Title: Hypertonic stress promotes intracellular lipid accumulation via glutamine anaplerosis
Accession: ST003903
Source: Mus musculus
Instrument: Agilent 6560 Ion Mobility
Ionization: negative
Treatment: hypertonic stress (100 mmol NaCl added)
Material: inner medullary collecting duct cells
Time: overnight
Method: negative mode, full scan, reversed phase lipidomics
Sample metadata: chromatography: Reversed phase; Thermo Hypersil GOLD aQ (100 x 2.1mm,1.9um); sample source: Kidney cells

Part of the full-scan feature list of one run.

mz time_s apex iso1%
165.0190 484 1.8e4 -
185.0277 484 1.7e4 -
459.2282 484 1.0e4 -
139.0069 484 9.5e3 -
403.1973 484 8.7e3 -
411.3478 484 8.0e3 -
231.0875 484 7.8e3 -
245.1028 484 7.6e3 -
727.0391 485 8.6e3 -
873.0523 485 8.0e3 -
559.0268 486 9.6e3 -
295.0031 486 8.5e3 -
337.0005 486 8.2e3 -
387.2018 486 8.1e3 -
257.1752 486 7.9e3 -
483.0195 487 1.0e4 -
357.0049 488 1.2e4 -
266.9997 488 9.4e3 -
158.9768 488 8.3e3 -
389.2697 489 1.2e4 -
242.9878 489 9.6e3 -
583.0249 489 9.3e3 -
791.0454 489 8.2e3 -
286.9987 490 1.0e4 -
263.0030 490 7.7e3 -
264.9913 491 9.7e3 -
553.0237 492 8.3e3 -
244.9962 492 7.8e3 -
560.3721 493 1.6e4 31
296.9988 493 1.0e4 -
377.0103 493 8.9e3 -
303.0038 494 8.3e3 -
295.2642 494 8.0e3 -
395.0122 495 1.0e4 -
915.5988 501 1.7e4 60
391.0040 502 1.1e4 -
361.0069 502 8.1e3 -
431.0172 503 8.0e3 -
299.0009 504 8.9e3 -
214.9949 504 7.9e3 -
